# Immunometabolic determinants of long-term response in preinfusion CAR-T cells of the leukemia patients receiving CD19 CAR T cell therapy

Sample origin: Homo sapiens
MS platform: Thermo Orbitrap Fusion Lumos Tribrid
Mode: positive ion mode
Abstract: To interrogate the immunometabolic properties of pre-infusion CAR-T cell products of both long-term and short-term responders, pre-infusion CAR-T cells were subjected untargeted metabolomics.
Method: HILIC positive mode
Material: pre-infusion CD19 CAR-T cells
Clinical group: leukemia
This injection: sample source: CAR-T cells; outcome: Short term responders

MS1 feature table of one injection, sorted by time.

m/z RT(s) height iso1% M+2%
186.2117 160 1.1e5 - -
300.2019 160 1.1e5 - -
365.1454 160 9.9e4 - -
295.1904 160 9.5e4 - -
311.1855 160 8.9e4 - -
140.0817 161 7.0e5 - -
122.0713 161 6.0e5 - -
161.0821 161 2.7e5 - -
127.1229 161 8.6e4 - -
114.0912 163 9.5e5 - -
199.1805 163 9.8e4 - -
386.1244 163 9.4e4 - -
119.0685 163 1.2e5 - -
186.2309 163 1.1e5 - -
158.9724 163 9.3e4 - -
204.2230 163 8.9e4 - -
141.0785 164 1.7e5 - -
74.0988 164 1.1e5 - -
144.1383 164 9.1e4 - -
190.1088 165 2.3e5 - -
153.1135 165 2.1e5 - -
150.1026 165 1.3e5 - -
182.0925 165 1.2e5 - -
122.1009 165 1.2e5 - -
125.0823 165 1.0e5 - -
88.0756 166 9.0e5 - -
114.0912 166 8.2e5 - -
112.0868 166 4.6e5 - -
149.0822 166 4.3e5 - -
136.0868 166 4.3e5 - -
151.0976 166 4.3e5 - -
126.1025 166 3.9e5 - -
137.0821 166 3.0e5 - -
165.1133 166 2.8e5 - -
179.0928 166 2.7e5 - -
243.1346 166 2.3e5 - -
178.2841 166 2.2e5 - -
175.0977 166 2.0e5 - -
177.1134 166 1.9e5 - -
134.0712 166 1.8e5 - -
189.1134 166 1.4e5 - -
217.1195 166 1.4e5 - -
216.1240 166 1.4e5 - -
231.1355 166 1.4e5 - -
183.0878 166 1.4e5 - -
181.1085 166 1.3e5 - -
120.0556 166 1.3e5 - -
108.0555 166 1.2e5 - -
155.9742 166 1.1e5 - -
90.0549 166 1.0e5 - -
214.1083 166 9.5e4 - -
156.0767 166 9.4e4 - -
121.0760 166 9.1e4 - -
206.1399 166 9.1e4 - -
135.0665 166 8.8e4 - -
122.0713 166 8.7e5 - -
163.0977 166 8.6e5 11 -
101.0345 166 3.3e5 - -
161.0821 166 3.0e5 - -
138.1025 166 2.8e5 - -
138.0661 166 2.4e5 - -
96.0556 166 2.1e5 - -
96.0681 166 1.9e5 - -
165.0770 166 1.7e5 - -
84.0556 166 1.6e5 - -
167.0927 166 1.6e5 - -
121.0635 166 1.2e5 - -
200.0927 166 1.1e5 - -
142.0611 166 9.1e4 - -
225.1122 166 8.9e4 - -
86.0838 167 4.2e5 - -
76.0392 167 4.1e5 - -
115.0501 167 4.1e5 - -
119.0815 167 2.8e5 - -
269.0996 167 2.2e5 - -
100.0630 167 2.1e5 - -
158.0924 167 1.8e5 - -
100.0392 167 1.1e5 - -
339.3452 167 8.7e4 - -
123.0803 168 6.7e5 - -
124.0523 168 5.5e5 - -
139.0947 168 9.0e4 - -
392.2282 168 8.7e4 - -
257.1273 168 1.9e5 - -
103.0501 168 1.3e5 - -
184.1082 168 1.2e5 - -
414.9897 168 1.0e5 - -
209.1536 168 8.8e4 - -
123.0803 170 6.9e5 - -
137.0789 170 1.7e5 - -
202.2053 170 1.4e5 - -
186.2119 170 1.2e5 - -
88.0756 171 1.0e6 - -
113.1072 171 8.0e5 - -
139.0501 171 2.0e5 - -
156.9906 171 9.2e4 - -
172.1696 171 8.6e4 - -
402.9875 171 8.6e4 - -
81.0446 171 1.0e6 - -
577.5187 171 1.0e5 - -
164.0566 171 9.4e4 - -
186.2315 172 1.2e5 - -
159.1573 172 9.5e4 - -
122.1016 172 9.1e4 - -
121.0396 173 1.1e5 - -
151.1230 173 1.0e5 - -
178.2863 173 9.6e4 - -
345.2154 173 1.3e5 - -
114.0912 174 8.6e5 - -
163.0977 174 7.0e5 - -
202.2274 174 1.4e5 - -
197.0006 174 1.1e5 - -
196.1261 174 1.1e5 - -
161.0921 174 9.9e4 - -
121.0841 174 1.0e5 - -
123.0801 176 5.7e5 - -
344.2120 176 4.5e5 - -
155.9741 176 1.0e5 - -
134.0963 176 1.0e5 - -
126.0549 176 9.2e4 - -
79.0416 176 9.1e4 - -
140.0818 177 8.6e5 - -
113.1072 177 7.6e5 - -
163.0977 177 7.2e5 - -
122.0713 177 6.5e5 - -
101.0345 177 3.3e5 - -
161.0821 177 2.3e5 - -
192.1244 177 1.2e5 - -
214.1083 177 1.2e5 - -
216.1240 177 1.2e5 - -
229.1196 177 1.1e5 - -
185.0921 177 9.8e4 - -
108.0556 177 9.0e4 - -
110.0712 177 8.5e5 - -
217.1196 177 1.3e5 - -
182.0925 177 9.8e4 - -
88.0756 179 9.3e5 - -
123.0801 179 5.2e5 - -
135.0800 179 1.0e5 - -
211.9971 179 1.0e5 - -
184.1082 179 9.6e4 - -
204.2230 179 9.2e4 - -
202.2273 180 1.1e5 - -
435.2706 181 8.6e4 - -
88.0756 182 9.2e5 - -
112.0869 182 7.7e5 - -
126.1025 182 6.7e5 - -
153.1135 182 3.7e5 - -
138.1025 182 3.7e5 - -
165.1133 182 3.0e5 - -
128.1182 182 2.0e5 - -
175.0978 182 1.7e5 - -
150.1026 182 1.6e5 - -
100.0631 182 1.6e5 - -
135.0664 182 1.2e5 - -
82.0525 182 9.8e4 - -
123.0803 184 6.3e5 - -
423.2713 185 1.1e5 - -
125.0596 185 1.1e5 - -
138.1025 185 2.4e5 - -
229.1197 185 1.2e5 - -
188.0931 185 1.0e5 - -
230.2479 185 9.2e4 - -
185.1286 186 8.9e4 - -
123.0803 187 5.4e5 - -
169.1334 187 1.0e5 - -
134.0963 187 8.6e4 - -
88.0756 187 9.0e5 - -
139.1229 187 5.2e5 - -
178.2830 187 3.9e5 - -
239.1279 187 9.5e4 - -
265.1433 187 8.8e4 - -
111.0439 187 8.7e4 - -
186.2313 188 9.8e4 - -
118.0862 189 5.2e5 - -
272.1493 189 1.0e5 - -
125.0960 189 9.4e4 - -
152.0819 189 8.8e4 - -
134.0712 189 8.8e4 - -
237.1487 189 9.2e4 - -
74.0979 190 9.8e4 - -
304.1757 190 8.9e4 - -
102.1277 190 3.9e5 - -
158.0924 190 1.1e5 - -
195.1016 190 8.7e4 - -
97.0647 191 3.5e5 - -
147.0553 191 9.1e4 - -
116.0705 191 2.1e5 - -
373.9630 192 1.1e5 - -
122.0994 192 9.3e4 - -
115.1229 192 2.0e5 - -
371.1011 192 9.2e4 - -
171.1127 192 9.0e4 - -
225.1123 192 8.8e4 - -
163.0977 193 3.7e5 - -
192.1747 193 1.1e5 - -
202.2275 193 1.1e5 - -
74.0982 193 1.0e5 - -
113.0345 194 9.6e4 - -
198.1125 194 8.8e4 - -
